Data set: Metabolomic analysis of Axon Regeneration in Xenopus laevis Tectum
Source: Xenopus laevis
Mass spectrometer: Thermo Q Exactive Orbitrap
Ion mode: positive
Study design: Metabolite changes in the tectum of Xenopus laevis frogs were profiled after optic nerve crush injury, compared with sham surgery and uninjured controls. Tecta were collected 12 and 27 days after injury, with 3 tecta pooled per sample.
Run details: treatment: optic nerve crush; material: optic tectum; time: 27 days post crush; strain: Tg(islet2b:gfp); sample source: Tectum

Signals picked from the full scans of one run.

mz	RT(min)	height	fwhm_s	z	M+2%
332.3294	2.05	4.7e6	4	1	3
256.2985	2.05	3.4e6	4	1	2
105.0422	2.05	3.3e6	4	1	-
298.3089	2.05	3.0e6	4	1	2
102.0912	2.05	2.5e6	4	1	-
279.0919	2.05	1.9e6	4	1	-
83.0605	2.05	1.7e6	3	1	-
113.1071	2.05	1.7e6	4	1	-
344.2262	2.05	1.4e6	4	1	-
300.3245	2.05	1.4e6	4	1	-
300.2002	2.05	1.4e6	4	1	-
205.0784	2.05	1.3e6	4	1	5
316.2102	2.05	1.3e6	4	1	-
476.3044	2.07	1.9e6	4	1	2
167.1535	2.07	1.8e6	3	1	-
388.2522	2.07	1.7e6	5	1	-
432.2783	2.07	1.7e6	5	1	-
520.3304	2.07	1.6e6	4	1	4
360.3606	2.07	1.4e6	4	1	-
284.3300	2.18	1.4e8	5	1	2
304.2986	2.18	1.7e7	6	1	2
105.0423	2.18	1.3e7	3	1	-
256.2988	2.18	1.3e7	5	1	-
298.3092	2.18	1.2e7	5	1	2
102.0914	2.18	8.4e6	3	1	-
136.0613	2.18	7.8e6	6	1	-
83.0607	2.18	7.2e6	3	1	-
279.0922	2.18	6.2e6	5	1	-
113.1073	2.18	5.7e6	6	-	-
300.3248	2.18	5.1e6	5	1	-
316.2106	2.18	4.9e6	3	1	-
146.1171	2.18	4.5e6	5	-	-
282.3144	2.18	4.0e6	6	1	28
79.9901	2.18	4.0e6	3	-	-
167.1537	2.18	3.9e6	5	1	-
88.1124	2.18	3.9e6	3	-	-
344.2265	2.18	3.3e6	7	1	-
300.2005	2.18	3.2e6	7	-	-
318.2909	2.18	2.8e6	6	1	40
388.2524	2.18	2.8e6	7	1	-
205.0787	2.18	2.7e6	3	1	-
217.1039	2.18	2.4e6	6	-	-
256.1744	2.18	2.2e6	7	1	-
233.2003	2.18	2.1e6	6	1	-
261.1298	2.18	2.1e6	6	1	-
352.1810	2.18	2.1e6	5	1	-
105.1104	2.18	2.1e6	3	-	-
305.1557	2.18	2.0e6	6	1	-
118.0861	2.18	1.9e6	6	-	-
324.1498	2.18	1.9e6	6	1	-
576.4083	2.18	1.9e6	7	1	-
532.3823	2.18	1.8e6	7	1	-
125.1071	2.18	1.8e6	5	1	-
520.3307	2.18	1.7e6	7	1	-
346.3090	2.18	1.7e6	5	1	-
566.3433	2.18	1.5e6	7	-	-
610.3693	2.18	1.5e6	7	-	-
620.4345	2.18	1.5e6	7	-	-
488.3562	2.18	1.4e6	6	1	-
337.1449	2.18	1.4e6	5	-	-
332.3297	2.23	2.5e7	6	1	-
360.3609	2.23	6.9e6	6	1	5
432.2786	2.23	2.6e6	7	-	-
263.0878	2.23	2.1e6	6	-	-
476.3047	2.23	2.1e6	7	1	-
353.1439	2.23	2.0e6	6	1	-
564.3567	2.23	1.8e6	6	1	-
273.1661	2.23	1.7e6	6	1	-
349.1818	2.23	1.4e6	6	-	-
337.2392	2.23	1.4e6	8	-	-
318.2779	2.23	1.4e6	6	1	-
326.3768	2.23	1.4e6	6	-	-
522.3172	2.23	1.4e6	6	-	-
228.2678	2.23	1.3e6	6	-	-
608.3827	2.23	1.3e6	6	1	-
105.0423	2.44	6.3e6	4	1	-
86.0967	2.44	4.2e6	3	1	-
83.0607	2.44	3.8e6	3	1	-
79.9901	2.44	1.8e6	3	-	-
88.1123	2.44	1.4e6	3	-	-
284.3299	2.45	1.3e8	3	1	2
332.3297	2.45	4.3e7	3	1	3
304.2986	2.45	2.0e7	3	1	3
360.3608	2.45	1.1e7	3	1	4
256.2988	2.45	1.0e7	3	1	-
298.3092	2.45	8.5e6	3	1	-
337.2391	2.45	8.4e6	4	1	-
113.1072	2.45	5.8e6	3	1	-
279.0922	2.45	5.7e6	3	1	-
167.1537	2.45	5.4e6	4	1	-
316.2106	2.45	4.8e6	4	1	-
344.2264	2.45	4.5e6	4	1	-
300.2004	2.45	4.4e6	4	1	-
388.2524	2.45	4.1e6	4	1	-
300.3248	2.45	3.7e6	3	1	-
432.2786	2.45	3.2e6	4	1	-
256.1744	2.45	3.1e6	4	1	-
205.0787	2.45	2.7e6	3	1	-
318.2909	2.45	2.4e6	3	1	45
346.3090	2.45	2.4e6	3	1	-
576.4083	2.45	2.3e6	4	1	10
476.3046	2.45	2.2e6	4	1	-
353.1438	2.45	2.1e6	4	1	-
233.2003	2.45	2.1e6	3	1	-
282.3144	2.45	2.1e6	3	1	29
146.1170	2.45	2.0e6	3	-	-
125.1071	2.45	2.0e6	4	-	-
324.1498	2.45	2.0e6	4	1	-
532.3822	2.45	2.0e6	4	1	-
263.0878	2.45	2.0e6	3	1	-
368.4235	2.45	1.9e6	4	1	-
352.1809	2.45	1.9e6	4	1	-
217.1038	2.45	1.9e6	3	1	-
520.3307	2.45	1.8e6	4	1	-
305.1557	2.45	1.8e6	3	1	-
118.0861	2.45	1.8e6	3	-	-
261.1298	2.45	1.8e6	3	1	-
488.3561	2.45	1.7e6	4	1	-
566.3433	2.45	1.6e6	4	1	34
326.3768	2.45	1.6e6	3	-	-
664.4603	2.45	1.5e6	4	1	-
620.4342	2.45	1.5e6	4	1	11
139.1225	2.45	1.4e6	4	-	-
564.3566	2.45	1.4e6	4	1	-
610.3691	2.45	1.4e6	4	1	31
141.1381	2.45	1.3e6	4	-	-
273.1661	2.45	1.3e6	3	1	-
228.2677	2.45	1.3e6	3	1	-
182.1897	2.45	1.3e6	4	-	-
284.3300	2.52	1.5e8	4	1	2
332.3297	2.52	5.0e7	4	1	3
304.2986	2.52	2.2e7	4	1	2
105.0423	2.52	2.2e7	4	1	-
74.0969	2.52	1.9e7	4	1	-
83.0607	2.52	1.4e7	4	1	-
256.2988	2.52	1.2e7	4	1	1
360.3609	2.52	1.2e7	4	1	3
102.0914	2.52	1.1e7	4	1	-
298.3092	2.52	1.1e7	4	1	2
79.9901	2.52	7.4e6	4	-	-
337.2391	2.52	6.7e6	4	1	-
300.3248	2.52	5.0e6	4	1	-
88.1123	2.52	4.6e6	4	-	-
282.3144	2.52	4.3e6	4	1	20
146.1170	2.52	4.2e6	4	-	-
113.1072	2.52	4.2e6	4	-	-
279.0922	2.52	3.7e6	4	1	-
167.1537	2.52	3.4e6	4	1	-
136.0613	2.52	3.1e6	4	-	-
316.2105	2.52	3.1e6	4	1	-
318.2909	2.52	2.9e6	4	1	32
346.3089	2.52	2.4e6	4	1	-
344.2265	2.52	2.3e6	4	1	-
95.0606	2.52	2.0e6	4	-	-
368.4236	2.52	1.9e6	4	1	-
217.1039	2.52	1.9e6	4	-	-
388.2524	2.52	1.9e6	4	1	-
233.2003	2.52	1.9e6	4	1	-
326.3768	2.52	1.9e6	4	1	-
263.0878	2.52	1.8e6	4	1	-
305.1558	2.52	1.8e6	4	-	-
300.2004	2.52	1.8e6	4	1	-
261.1298	2.52	1.7e6	4	1	-
576.4083	2.52	1.7e6	4	1	-
87.0920	2.52	1.6e6	4	-	-
353.1439	2.52	1.6e6	4	1	-
125.1071	2.52	1.5e6	4	-	-
532.3822	2.52	1.5e6	4	1	6
432.2785	2.52	1.5e6	4	1	-
273.1661	2.52	1.4e6	4	-	-
205.0787	2.52	1.3e6	4	-	-
620.4343	2.52	1.3e6	4	1	-
118.0861	2.52	1.3e6	4	-	-
284.3300	2.63	6.4e7	3	1	2
332.3297	2.63	2.4e7	3	1	3
104.1070	2.63	1.3e7	4	1	-
304.2986	2.63	1.1e7	3	1	2
74.0968	2.63	7.0e6	8	-	-
360.3609	2.63	5.6e6	3	1	3
337.2392	2.63	5.2e6	3	-	-
105.0424	2.63	4.4e6	4	1	-
298.3092	2.63	4.2e6	3	1	-
86.0967	2.63	3.7e6	4	-	-
83.0607	2.63	3.5e6	3	-	-
102.0914	2.63	2.4e6	4	-	-
279.0922	2.63	2.4e6	3	1	-
300.3249	2.63	2.1e6	3	1	-
318.2909	2.63	1.4e6	3	-	-
346.3090	2.63	1.4e6	3	1	-
79.9901	2.63	1.4e6	4	-	-
136.0614	2.63	1.3e6	3	-	-
282.3144	2.63	1.3e6	4	1	-
368.4236	2.63	1.3e6	3	1	3
352.1810	2.63	1.3e6	3	1	-
284.3299	2.70	1.7e8	4	1	2
332.3297	2.70	5.6e7	4	-	-
304.2985	2.70	2.8e7	4	1	2
74.0969	2.70	1.7e7	4	1	-
256.2987	2.70	1.5e7	4	1	1
298.3092	2.70	1.4e7	4	1	1
337.2391	2.70	1.3e7	4	1	-
360.3608	2.70	1.2e7	4	1	3
86.0967	2.70	7.9e6	4	1	-
137.0453	2.70	7.1e6	4	1	-
279.0922	2.70	6.1e6	4	1	-
316.2105	2.70	6.0e6	4	1	-
83.0607	2.70	5.9e6	4	1	-
300.3248	2.70	5.9e6	4	1	-
105.0423	2.70	5.7e6	4	1	-
113.1072	2.70	5.5e6	4	1	-
102.0914	2.70	5.3e6	4	1	-
146.1170	2.70	4.7e6	4	1	-
182.1030	2.70	4.2e6	4	1	-
136.0613	2.70	4.1e6	4	1	3
282.3144	2.70	3.9e6	4	1	27
318.2908	2.70	3.8e6	4	1	32
346.3089	2.70	3.6e6	4	1	-
167.1537	2.70	3.6e6	4	1	-
344.2264	2.70	2.8e6	4	1	-
368.4235	2.70	2.8e6	4	1	-
233.2003	2.70	2.7e6	4	1	-
300.2004	2.70	2.6e6	4	1	-
272.2572	2.70	2.4e6	4	1	-
388.2524	2.70	2.4e6	4	1	-
118.0861	2.70	2.4e6	4	-	-
88.1123	2.70	2.3e6	4	-	-
217.1038	2.70	2.3e6	4	-	-
205.0786	2.70	2.2e6	4	-	-
326.3767	2.70	2.1e6	4	1	-
125.1070	2.70	2.1e6	4	1	-
263.0878	2.70	2.1e6	4	1	-
432.2785	2.70	2.1e6	4	-	-
353.1438	2.70	1.9e6	4	1	-
79.9901	2.70	1.9e6	4	-	-
261.1298	2.70	1.9e6	4	-	-
324.1498	2.70	1.7e6	4	1	-
228.2677	2.70	1.7e6	4	1	-
352.1809	2.70	1.7e6	4	1	-
273.1661	2.70	1.7e6	4	-	-
305.1557	2.70	1.7e6	4	1	-
348.3245	2.70	1.5e6	4	1	-
334.3363	2.70	1.5e6	4	1	-
532.3822	2.70	1.5e6	4	1	-
576.4083	2.70	1.4e6	4	1	-
318.2778	2.70	1.4e6	4	1	-
476.3045	2.70	1.4e6	4	1	-
620.4344	2.70	1.4e6	4	1	10
105.1104	2.70	1.3e6	4	-	-
100.1122	2.70	1.3e6	4	-	-
312.3611	2.70	1.3e6	4	1	-
83.0607	2.82	1.7e6	4	-	-
104.1070	2.86	2.8e7	7	1	-
105.0423	2.86	9.1e6	7	1	-
86.0967	2.86	6.7e6	8	1	-
137.0452	2.86	6.0e6	3	1	-
83.0607	2.86	5.2e6	8	-	-
102.0914	2.86	5.1e6	8	1	-
79.9901	2.86	3.2e6	9	-	-
88.1123	2.86	2.1e6	9	-	-
284.3299	2.87	1.0e8	7	1	2
332.3296	2.87	2.6e7	4	1	3
304.2985	2.87	1.5e7	4	1	3
256.2987	2.87	8.5e6	7	1	1
74.0968	2.87	8.4e6	5	1	-
298.3091	2.87	8.0e6	7	1	2
360.3608	2.87	5.6e6	4	1	4
337.2391	2.87	4.4e6	4	1	-
300.3248	2.87	3.8e6	7	1	2
113.1072	2.87	3.0e6	6	1	-
182.1030	2.87	3.0e6	4	1	-
279.0921	2.87	2.7e6	4	1	-
316.2105	2.87	2.3e6	4	1	-
167.1536	2.87	2.3e6	6	1	-
282.3143	2.87	2.2e6	8	1	28
318.2908	2.87	2.2e6	4	1	33
346.3089	2.87	2.0e6	4	1	-
146.1170	2.87	1.9e6	9	1	-
233.2003	2.87	1.6e6	4	1	-
344.2264	2.87	1.5e6	4	1	-
388.2524	2.87	1.5e6	4	1	-
300.2004	2.87	1.5e6	4	1	-
368.4235	2.87	1.4e6	5	1	-
100.1122	2.87	1.3e6	9	1	-
125.1070	2.87	1.3e6	4	-	-
104.1070	2.93	1.9e7	5	-	-
74.0969	2.96	7.7e6	5	-	-
104.1070	3.01	1.8e6	4	-	-
104.1070	3.14	2.8e6	4	-	-
86.0967	3.19	1.7e6	4	1	-
83.0607	3.19	1.3e6	6	1	-
284.3300	3.20	4.1e7	4	1	2
332.3297	3.20	6.8e6	4	1	3
304.2986	3.20	5.0e6	4	1	2
74.0969	3.20	3.7e6	4	1	-
256.2988	3.20	3.7e6	4	1	2
298.3092	3.20	3.0e6	4	1	2
360.3609	3.20	1.5e6	4	1	4
300.3249	3.20	1.5e6	4	1	2
137.0454	3.20	1.5e6	5	1	-
105.0424	3.20	1.3e6	4	1	-
332.3296	3.34	2.2e6	4	-	-
304.2985	3.34	1.7e6	4	-	-
298.3091	3.34	1.3e6	4	-	-
284.3299	3.41	4.0e7	4	1	2
256.2988	3.41	3.4e6	4	1	2
732.5509	3.41	2.6e6	4	1	4
760.5822	3.41	2.3e6	4	1	12
300.3248	3.41	2.0e6	4	1	2
333.3330	3.41	1.5e6	4	1	-
360.3609	3.41	1.3e6	4	1	3
284.3298	3.78	9.4e6	3	1	2
301.2835	3.78	1.6e6	4	1	1
332.3296	3.78	1.5e6	4	1	3
100.1121	3.78	1.3e6	3	1	-
74.0968	3.78	1.3e6	8	-	-
284.3298	3.90	2.7e6	7	-	-
104.1070	3.94	1.7e6	4	-	-
102.1277	3.94	1.5e6	4	-	-
86.0967	3.94	1.3e6	4	1	-
284.3299	4.01	7.0e6	3	-	-
100.1121	4.01	1.5e6	4	1	-
301.2836	4.01	1.3e6	3	-	-
86.0967	4.04	1.4e6	7	1	-
284.3300	4.22	1.1e7	4	1	2
102.1278	4.22	3.5e6	4	1	-
202.1794	4.22	3.5e6	4	1	-
113.1072	4.22	3.2e6	4	1	-
74.0969	4.22	2.5e6	4	1	-
332.3297	4.22	1.4e6	4	1	2
284.3299	4.36	5.8e6	5	1	2
118.1225	4.36	1.4e6	4	1	-
202.1793	4.36	1.3e6	4	1	-
153.0896	4.37	2.7e6	4	1	34
210.1328	4.37	1.7e6	4	1	1
104.1070	4.72	6.1e6	3	-	-
104.1070	4.79	8.8e6	10	1	-
104.1070	4.81	1.9e6	5	-	-
104.1070	4.91	1.7e6	3	1	-
104.1070	4.97	1.3e7	6	-	-
104.1069	5.00	1.4e6	4	1	2
104.1070	5.04	4.0e6	4	1	-
104.1070	5.33	1.6e6	7	1	-
104.1070	6.22	2.0e6	16	1	-
105.0423	6.80	1.4e6	6	1	-
104.1071	6.87	3.1e6	4	1	-
104.1070	8.82	1.3e6	3	1	-
104.1070	11.84	1.9e6	7	1	-
105.0423	11.84	1.5e6	7	1	-
74.0968	12.03	2.0e6	5	1	-
104.1069	12.23	3.1e6	3	1	-
284.3298	12.23	1.9e6	4	1	2
284.3299	12.38	1.9e6	4	1	2
104.1070	12.54	4.4e6	6	1	-
74.0969	12.54	1.4e6	6	1	-
104.1070	12.61	3.7e6	4	1	-
104.1069	12.78	3.5e6	5	1	-
104.1070	12.80	6.6e6	7	1	-
284.3299	12.80	3.7e6	3	1	2
105.0423	12.80	2.8e6	3	1	-
74.0968	12.80	2.7e6	3	1	-
104.1070	12.85	5.4e6	5	-	-
74.0969	12.85	1.5e6	6	-	-
104.1070	12.98	1.0e7	3	1	-
284.3300	12.98	5.1e6	4	1	2
74.0968	13.05	1.3e6	3	1	-
284.3299	13.06	4.2e6	3	1	2
104.1070	13.06	1.8e6	3	1	1
104.1070	13.17	1.4e6	6	-	-
104.1070	13.22	6.9e6	4	1	-
284.3299	13.22	2.4e6	4	1	2
104.1070	13.24	5.5e6	4	1	-
104.1069	13.34	2.1e6	4	1	1
104.1070	13.38	1.1e7	12	1	-
284.3298	13.38	5.1e6	6	1	2
104.1070	13.41	2.3e6	4	1	1
74.0969	13.46	3.5e6	3	-	-
102.0914	13.46	1.4e6	4	-	-
105.0424	13.46	1.4e6	4	1	-
104.1071	13.50	3.2e7	4	1	-
284.3301	13.50	2.0e7	5	1	2
74.0969	13.50	1.0e7	6	1	-
86.0967	13.50	7.4e6	4	1	-
298.3093	13.50	3.9e6	5	1	2
88.1124	13.50	2.9e6	3	1	-
332.3298	13.50	2.8e6	5	1	3
282.3145	13.50	2.7e6	5	1	-
167.1537	13.50	2.4e6	5	1	4
304.2987	13.50	2.3e6	5	1	2
105.1104	13.50	1.8e6	4	1	-
256.2989	13.50	1.8e6	5	1	2
279.0923	13.50	1.7e6	5	1	-
113.1073	13.50	1.7e6	5	1	-
352.1811	13.50	1.7e6	5	1	2
300.3250	13.50	1.5e6	5	1	-
273.1662	13.50	1.4e6	5	1	-
102.0915	13.52	1.5e6	3	-	-
104.1070	13.66	5.5e6	3	1	-
74.0969	13.66	2.3e6	5	1	-
105.0424	13.66	1.3e6	4	1	-
284.3299	13.67	1.3e7	4	1	2
